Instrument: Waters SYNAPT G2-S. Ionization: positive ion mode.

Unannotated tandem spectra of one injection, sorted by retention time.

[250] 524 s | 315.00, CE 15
intense [above 30% of base peak] | 107.0764 108.0360 136.9293 166.1642 169.0969 172.1150 193.0974 232.8697 237.7356 250.8764 251.1386 251.1468 267.2120 289.2111

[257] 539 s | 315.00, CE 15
intense [above 30% of base peak] | 181.0994 187.1131 200.1160 200.8564 212.1999 221.1439 232.1239 232.8730 243.0240 250.1331 259.1269 273.0652 287.1414 292.3027

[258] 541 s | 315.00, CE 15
intense [above 30% of base peak] | 61.9879 74.8976 91.0609 145.1019 149.1559 150.0642 168.0976 173.0133 178.8610 199.1197 232.8728 251.1770 268.8930 279.1725

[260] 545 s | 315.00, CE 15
intense [above 30% of base peak] | 79.0520 103.0550 119.0859 153.1251 180.0321 214.8590 218.8683 231.1244 236.9327 237.7715 282.9879 297.1057 304.2007 306.0270

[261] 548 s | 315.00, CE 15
intense [above 30% of base peak] | 68.9729 70.9904 119.0895 163.0722 189.1064 200.1203 231.9061 233.0815 255.1419 265.0746 268.8914 270.0831 288.7539 297.2118

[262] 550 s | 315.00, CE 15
intense [above 30% of base peak] | 64.0384 69.0336 69.0721 83.0504 117.0602 128.8327 153.1269 170.9133 179.0845 181.1047 187.8931 209.9715 253.1915 277.8249

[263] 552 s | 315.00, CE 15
intense [above 30% of base peak] | 53.9175 79.0538 97.0672 107.0845 107.0890 111.9484 141.8792 145.1001 187.1130 195.1183 210.1799 219.2603 266.1324 308.0922

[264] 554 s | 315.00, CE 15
intense [above 30% of base peak] | 75.9349 95.0296 107.1010 131.0859 136.1431 145.1031 152.9014 153.0930 153.8464 184.8480 193.1029 199.0553 245.1907 269.1606

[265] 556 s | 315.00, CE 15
intense [above 30% of base peak] | 67.0594 67.9684 131.0830 172.0880 188.9290 220.9397 242.7886 245.1189 247.8778 255.8347 268.8886 271.2047 277.7135 286.9336

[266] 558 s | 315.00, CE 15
intense [above 30% of base peak] | 66.9979 99.9616 134.0544 145.1012 151.0765 180.9730 218.1034 232.8735 251.0925 255.8479 269.1536 272.0846 285.1427 310.6671

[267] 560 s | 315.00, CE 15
intense [above 30% of base peak] | 71.9517 91.0857 97.0375 131.0532 153.1093 172.8929 191.1018 196.0453 198.9850 219.1129 251.0951 268.8917 269.1115 300.7472

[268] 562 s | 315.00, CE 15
intense [above 30% of base peak] | 88.9539 97.0095 105.0698 118.0290 134.0598 139.0603 176.9576 250.8797 253.1215 263.9289 268.8906 279.2009 283.0195 287.0299

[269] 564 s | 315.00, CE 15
intense [above 30% of base peak] | 87.0347 105.0725 141.0207 205.0891 205.0946 214.8595 231.0879 233.0862 233.0927 269.1042 269.1099 287.1157 305.1177
moderate [5-30%] | 179.0727

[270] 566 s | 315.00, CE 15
intense [above 30% of base peak] | 69.9774 117.0024 128.9499 183.0816 187.1145 209.1383 244.8828 250.8819 251.0920 251.0979 269.1052 286.9727 287.1136 287.1426

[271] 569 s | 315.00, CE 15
intense [above 30% of base peak] | 63.0080 72.0812 91.8597 95.9917 125.9142 168.1485 169.8123 172.0787 177.8605 212.0372 232.8687 250.8834 290.0268 294.8806

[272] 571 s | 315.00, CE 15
intense [above 30% of base peak] | 90.1271 106.9444 106.9581 128.8473 134.8936 170.9119 188.9214 194.8559 206.1416 232.8677 250.8820 287.2459 308.1425 311.1512

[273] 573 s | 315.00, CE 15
intense [above 30% of base peak] | 88.0505 93.9403 97.0653 142.0483 151.0725 185.0974 199.0770 232.8684 250.8725 250.8809 256.1847 265.8878 268.8923 297.1370

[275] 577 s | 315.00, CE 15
intense [above 30% of base peak] | 54.9356 59.0559 69.0680 129.8734 145.0657 150.1605 160.0846 180.1005 188.0825 203.1033 203.1086 232.8718 287.3572 299.2010

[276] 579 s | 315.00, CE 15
intense [above 30% of base peak] | 91.1271 98.1334 141.0115 149.0582 149.1329 189.8468 203.1060 214.8579 217.8328 220.7678 223.1143 240.0296 249.1308 271.0409

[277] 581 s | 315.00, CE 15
intense [above 30% of base peak] | 69.0698 105.0699 159.2086 163.0412 183.1982 219.2053 225.0948 234.1505 239.0168 241.9399 265.8898 267.0384 268.8938 278.0432

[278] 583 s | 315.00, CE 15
intense [above 30% of base peak] | 53.9835 100.0224 118.8635 158.0641 159.1191 161.9717 170.9156 197.9902 226.8975 232.8686 242.1786 245.1203 257.9567 268.9642

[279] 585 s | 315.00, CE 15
intense [above 30% of base peak] | 61.9080 74.9814 75.9976 104.0704 124.9646 139.1507 176.2062 183.8941 193.9515 202.7835 232.8634 233.8560 278.2044 292.8798

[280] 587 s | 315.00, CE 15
intense [above 30% of base peak] | 86.0683 100.0245 133.9068 170.0808 175.9164 179.0518 191.1657 197.9913 229.0571 233.9445 237.8255 268.8884 282.8741 282.8823

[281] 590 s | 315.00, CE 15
intense [above 30% of base peak] | 50.0763 78.8863 85.9204 97.9950 102.9551 114.0718 159.9721 179.9803 181.9482 186.8797 230.2395 232.8689 257.0901 271.9205

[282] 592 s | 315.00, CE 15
intense [above 30% of base peak] | 145.1020 158.8876 244.1740 250.8759 250.8828 268.8887 309.8180
moderate [5-30%] | 90.1047 128.0479 148.0176 232.8800 237.0852 265.0921 281.1111

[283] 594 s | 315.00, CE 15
intense [above 30% of base peak] | 65.0382 87.8618 102.9701 104.9315 106.0583 128.0234 134.8936 140.0496 161.9720 211.8762 227.9621 256.3093 281.8990 283.8743

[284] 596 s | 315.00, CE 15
intense [above 30% of base peak] | 109.1002 111.0862 112.8437 119.8480 121.8506 168.0767 170.9141 206.0537 252.8880 273.8922 274.8996 283.0496 287.1232 307.7885

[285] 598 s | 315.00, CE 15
intense [above 30% of base peak] | 75.9139 78.0344 83.0024 92.0671 104.8808 125.9151 156.8282 172.9777 183.0568 188.9299 232.8733 250.8787 268.8884 279.1129

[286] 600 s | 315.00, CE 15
intense [above 30% of base peak] | 52.0660 53.0473 79.0281 80.0416 93.9993 139.0627 144.0493 157.1200 184.9071 233.8667 237.7400 250.8798 270.0217 286.9054

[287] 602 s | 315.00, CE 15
intense [above 30% of base peak] | 72.0948 88.0749 92.8628 101.0609 122.8446 138.0248 168.1636 214.8555 227.8697 229.1028 232.8325 232.8710 260.2924 302.7666

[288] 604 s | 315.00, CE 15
intense [above 30% of base peak] | 70.0825 126.1388 134.8915 179.0766 182.0975 192.9817 193.9302 214.8553 229.8833 232.8665 253.1576 267.0879 273.8697 286.9207

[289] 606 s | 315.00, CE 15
intense [above 30% of base peak] | 62.8990 88.9543 106.9922 111.0274 180.9254 194.0794 195.0183 232.8660 237.7870 253.0027 254.2508 268.8618 268.8879 268.8946

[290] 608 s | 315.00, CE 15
intense [above 30% of base peak] | 62.0461 88.0788 179.1514 189.0187 190.9876 226.0121 226.0372 231.1474 232.8651 232.9653 237.9513 246.7262 254.2490 310.1852

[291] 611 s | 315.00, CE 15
intense [above 30% of base peak] | 61.0577 85.9461 93.0590 148.1962 170.9144 193.8386 207.9864 211.0941 221.0455 226.2591 232.1253 232.8713 256.9229 285.2856

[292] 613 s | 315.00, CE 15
intense [above 30% of base peak] | 56.0700 56.9024 80.8798 100.0806 124.8736 129.1382 133.0303 170.8685 176.9361 184.0883 196.8505 250.8867 268.8899 280.1547

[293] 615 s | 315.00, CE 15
intense [above 30% of base peak] | 67.0018 74.9193 107.0843 127.0299 136.8933 161.9685 166.2002 170.9133 179.8189 206.9637 232.8690 268.8857 269.1639 291.9150

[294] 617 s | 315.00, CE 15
intense [above 30% of base peak] | 71.8824 85.8914 103.9226 111.8592 134.0520 140.9089 141.8997 173.1310 178.0735 180.0390 213.0919 227.1233 232.8681 233.7538

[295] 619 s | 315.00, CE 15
intense [above 30% of base peak] | 53.0671 57.8913 90.0650 97.0998 150.1103 178.9835 179.1904 188.9241 191.0374 214.8658 216.1044 232.1175 268.8982 291.8799

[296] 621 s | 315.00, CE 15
intense [above 30% of base peak] | 62.0815 86.0574 98.0854 144.0421 152.9038 234.8592 241.7296 259.0865 261.7540 268.2671 294.3121 297.8244 303.8951 306.7495

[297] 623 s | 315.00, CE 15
intense [above 30% of base peak] | 62.0574 62.9667 95.0857 112.0052 144.9878 188.1808 200.0301 214.8609 232.8721 260.8233 267.8854 280.0020 283.2598 306.7120

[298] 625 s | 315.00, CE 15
intense [above 30% of base peak] | 56.0394 61.9204 75.9919 81.9983 106.9220 132.9288 140.8931 145.9912 151.9960 193.0441 226.8183 243.1890 285.8998 287.2497

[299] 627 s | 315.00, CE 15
intense [above 30% of base peak] | 93.9322 132.9674 182.8871 197.1297 212.1976 227.8149 250.8832 266.2814 268.8857 269.1064 272.1291 280.9115 294.8069 304.7375

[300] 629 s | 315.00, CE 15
intense [above 30% of base peak] | 56.0595 69.9282 107.0418 147.9476 169.9182 173.0381 223.1980 228.0015 232.8793 236.9645 247.7202 278.0414 286.0715 300.0602

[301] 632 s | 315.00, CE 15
intense [above 30% of base peak] | 52.9495 64.8840 154.1324 155.9176 163.1087 179.9897 181.1074 181.8751 206.9762 211.9250 232.8719 236.1665 274.2379 288.9657

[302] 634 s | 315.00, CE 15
intense [above 30% of base peak] | 81.8774 125.9728 126.8537 176.8840 184.1584 188.9235 201.1300 203.0247 230.1033 232.8719 250.8831 260.0967 275.2834 285.1616

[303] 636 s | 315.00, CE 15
intense [above 30% of base peak] | 50.9458 91.0216 105.0681 105.9364 116.9379 150.9212 159.1163 180.8214 181.0178 211.0912 242.3040 260.8366 266.1036 292.1263

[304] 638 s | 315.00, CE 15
intense [above 30% of base peak] | 65.0615 71.0798 102.8670 109.8936 110.9227 120.0512 149.1356 190.8480 214.9451 235.0199 250.8744 282.8405
moderate [5-30%] | 166.9152 187.0740

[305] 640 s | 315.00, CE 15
intense [above 30% of base peak] | 71.9469 94.9753 99.0549 117.1390 138.8914 171.9361 180.1830 194.0779 215.9100 255.1542 258.8947 260.9487 263.8370 306.1692

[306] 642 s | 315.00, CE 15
intense [above 30% of base peak] | 55.0743 79.9951 131.0536 139.0440 152.9010 185.0622 186.1148 190.0983 198.8642 232.8619 242.2544 287.1201 289.3093 291.8984

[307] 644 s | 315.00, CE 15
intense [above 30% of base peak] | 67.9655 70.9865 72.0779 83.1008 83.9640 86.9341 103.1281 104.9842 106.9356 147.0307 160.9918 215.2677 253.2491 269.3049

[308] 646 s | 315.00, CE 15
intense [above 30% of base peak] | 60.9891 82.9471 86.0630 93.0132 121.9446 138.9835 155.0465 162.1007 169.1731 214.8643 220.2714 232.8920 267.8820 268.9061

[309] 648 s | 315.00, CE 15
intense [above 30% of base peak] | 53.0691 72.9190 77.9463 80.9578 90.9318 94.8946 123.0988 158.8890 166.9786 185.2038 226.1985 238.8530 258.9397 293.9708

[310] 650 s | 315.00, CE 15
intense [above 30% of base peak] | 87.9473 131.0866 162.0688 168.0791 205.9283 209.7748 212.2041 232.8708 239.0828 247.1760 249.9993 257.3092 267.8820 287.1852

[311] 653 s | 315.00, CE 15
intense [above 30% of base peak] | 57.9874 64.0181 71.0869 93.0748 98.9063 130.1446 133.1015 154.0046 175.8333 192.9777 199.9831 229.1156 240.9166 250.8771

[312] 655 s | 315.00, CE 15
intense [above 30% of base peak] | 52.9239 64.9380 68.9302 133.1008 139.1737 145.0752 170.9174 171.8443 176.8999 177.0894 186.1185 207.0399 211.8691 269.1923

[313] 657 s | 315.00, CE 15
intense [above 30% of base peak] | 82.0596 86.9429 101.8777 170.1643 189.0226 214.8664 224.2128 230.9569 240.0306 245.0749 250.1915 268.8925 275.9597 310.8264

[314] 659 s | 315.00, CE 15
intense [above 30% of base peak] | 84.0802 94.0700 120.9208 129.9944 140.1482 148.0831 188.9281 194.8904 202.1665 208.9380 211.0606 213.1311 269.1058 279.0382

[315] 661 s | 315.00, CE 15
intense [above 30% of base peak] | 64.0847 74.9053 102.9082 183.0816 183.1698 188.9259 211.2272 217.8475 222.2079 230.9947 250.8812 254.0531 271.0812 302.9760

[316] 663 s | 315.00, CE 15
intense [above 30% of base peak] | 74.8906 75.9067 87.8822 93.1263 176.0451 191.0717 211.7829 224.8296 227.1181 236.9610 249.8128 280.8668 291.9106 309.1736

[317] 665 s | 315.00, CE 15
intense [above 30% of base peak] | 74.0943 116.9537 118.9334 120.1583 135.1805 143.0839 173.0005 174.1329 182.0282 188.9259 196.0793 208.2648 253.1237 256.0434

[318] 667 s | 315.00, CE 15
intense [above 30% of base peak] | 69.9702 93.0046 115.0706 121.1615 127.0526 161.1102 176.1164 199.1028 213.8625 254.8867 267.9637 279.8346 287.7382 297.2815

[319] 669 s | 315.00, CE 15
intense [above 30% of base peak] | 58.9328 69.9937 78.1080 134.0188 171.9099 187.9403 189.1437 214.8675 223.9549 235.2038 268.8940 283.0684 284.8208 294.2871

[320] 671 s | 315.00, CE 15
intense [above 30% of base peak] | 62.0419 67.9702 82.9946 86.9174 93.9353 117.8695 163.8102 178.1116 188.9292 211.8858 215.9944 232.8710 243.0292 250.8812

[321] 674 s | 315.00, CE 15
intense [above 30% of base peak] | 75.0552 91.0527 95.0839 130.9377 134.0193 148.0408 160.0301 164.0886 170.9143 181.8918 240.0918 246.9080 250.8834 265.0121

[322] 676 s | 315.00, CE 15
intense [above 30% of base peak] | 57.0659 62.0507 66.0485 111.8623 131.0505 146.9763 153.9053 164.8912 172.0280 204.0144 224.9123 250.8815 299.8041 311.0740

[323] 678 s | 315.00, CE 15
intense [above 30% of base peak] | 80.0186 93.0704 94.0599 102.9710 139.8707 169.0483 190.0207 196.1922 234.9612 251.2022 272.8791 282.8497 297.1102 303.7761

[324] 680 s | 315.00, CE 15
intense [above 30% of base peak] | 51.9640 54.9707 75.9882 88.0097 98.0545 116.9157 143.1031 159.1187 165.1289 199.1111 245.8789 250.8854 256.9309 278.0678

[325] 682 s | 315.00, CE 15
intense [above 30% of base peak] | 55.9944 63.0323 72.8894 99.0249 106.1377 131.9050 161.1326 187.1125 230.2646 232.8887 245.0781 250.8766 274.7603 284.9618

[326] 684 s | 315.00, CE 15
intense [above 30% of base peak] | 78.0629 89.0277 102.1308 111.9751 133.1024 135.9020 147.0836 172.0990 175.1722 176.0969 227.1216 232.8687 282.9160 305.1291

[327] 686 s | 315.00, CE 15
intense [above 30% of base peak] | 183.0984 185.0610 186.1233 193.9760 195.7761 201.9326 206.2077 215.1431 220.8760 232.8720 255.9217 268.8910 287.8691 289.9515

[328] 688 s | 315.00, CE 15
intense [above 30% of base peak] | 64.0603 67.9917 136.8807 165.9575 168.0130 202.9879 203.1094 220.9041 223.1896 232.8688 242.1246 246.8909 278.9746 281.1115

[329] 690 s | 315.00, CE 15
intense [above 30% of base peak] | 68.0913 70.9809 73.9323 83.9171 112.0923 133.0737 139.9975 147.9366 169.8666 187.1460 188.9230 236.8197 251.2333 286.9093

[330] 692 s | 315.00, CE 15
intense [above 30% of base peak] | 54.8944 62.0420 69.0939 98.9425 99.9913 137.8425 156.1585 180.0215 183.1354 204.9117 217.9697 250.8788 264.8481 268.8882

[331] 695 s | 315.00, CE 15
intense [above 30% of base peak] | 63.0918 89.9032 132.9547 142.9897 165.1219 165.9131 186.0943 193.9831 213.1046 218.2139 220.0352 250.8770 272.2857 274.9355

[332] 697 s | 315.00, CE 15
intense [above 30% of base peak] | 81.9058 127.1715 132.8240 145.9738 177.1010 181.1470 183.1048 190.9280 229.1774 263.2738 269.1141 282.1930 293.7211 305.2375

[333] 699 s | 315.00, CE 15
intense [above 30% of base peak] | 69.0732 93.9006 116.9910 121.8674 135.8803 159.8392 170.0429 171.9175 210.7673 228.9962 231.8912 245.7589 263.7152 278.2783

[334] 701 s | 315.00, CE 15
intense [above 30% of base peak] | 71.9098 124.9227 133.1252 133.8432 172.9542 184.2235 191.1290 212.9722 250.8711 260.7424 279.1195 289.3065 291.1172 311.6942

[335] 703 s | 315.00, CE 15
intense [above 30% of base peak] | 86.8683 121.0413 123.0768 166.7975 182.1593 184.8597 191.2014 191.8840 219.9886 262.2888 292.8188 294.3160 295.3516 297.3444

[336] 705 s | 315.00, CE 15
intense [above 30% of base peak] | 69.9443 91.9036 142.0145 155.0352 158.9449 189.0370 194.1455 227.2832 246.2727 262.2461 275.7950 289.3522 294.0156 309.7395

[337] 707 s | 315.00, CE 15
intense [above 30% of base peak] | 61.9058 63.9562 71.0607 85.0776 97.8858 120.1533 133.0675 159.1192 175.0451 179.2246 188.0827 228.1223 231.9590 254.2490

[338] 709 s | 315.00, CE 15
intense [above 30% of base peak] | 64.0718 73.9437 83.9881 101.9852 103.8652 139.9175 156.1724 176.0066 177.0167 179.9619 185.9659 245.0764 273.8712 278.1621

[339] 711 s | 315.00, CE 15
intense [above 30% of base peak] | 57.0494 71.8772 78.9551 97.0418 108.9024 109.1166 139.9767 203.1432 209.9717 221.9437 245.8513 249.1420 272.9208 279.0822

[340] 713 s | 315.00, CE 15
intense [above 30% of base peak] | 104.0094 132.0876 157.0118 158.1187 164.9614 165.8273 166.9213 172.7882 183.0384 186.9009 187.9630 211.1136 262.8814 281.8971

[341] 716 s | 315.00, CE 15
intense [above 30% of base peak] | 54.9559 99.0974 106.0873 129.0715 157.9018 163.8079 164.0143 174.8773 175.8455 176.9685 177.0925 185.0820 191.1134 253.9916

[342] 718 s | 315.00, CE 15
intense [above 30% of base peak] | 93.8579 116.8875 130.9278 132.8604 133.1494 136.8913 164.1368 165.0092 214.9144 226.1317 226.1376 278.7473 292.6800 312.3423

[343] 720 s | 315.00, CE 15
intense [above 30% of base peak] | 66.0985 94.0622 117.9447 127.1227 127.9312 176.1694 188.9261 224.9177 227.1447 245.8780 255.2156 264.7095 273.1958 296.8441

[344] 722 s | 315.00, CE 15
intense [above 30% of base peak] | 57.9159 67.0028 69.9701 139.0872 140.0052 141.9539 162.0494 173.1927 176.9616 184.1214 200.7782 228.8266 234.1438 239.2885

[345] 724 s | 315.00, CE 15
intense [above 30% of base peak] | 68.9801 77.8721 118.9775 128.1148 149.9743 166.8395 177.0256 224.7960 237.2785 243.0975 250.8831 260.9593 269.0999 272.7620

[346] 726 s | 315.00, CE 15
intense [above 30% of base peak] | 64.0818 69.0625 77.8803 90.8848 123.1181 167.2173 179.1322 192.8637 197.9902 207.1030 228.8488 247.1131 267.7821 283.2056

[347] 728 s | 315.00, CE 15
intense [above 30% of base peak] | 57.0181 77.8914 92.9637 133.1025 139.1702 141.0367 192.8420 193.7885 236.2058 257.1920 262.3200 272.1820 279.3422 287.1982

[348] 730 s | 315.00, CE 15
intense [above 30% of base peak] | 67.9080 102.0480 104.8827 116.0985 127.9665 145.0702 147.9840 188.9472 192.8030 208.0040 222.2101 258.1184 277.9873 286.6875
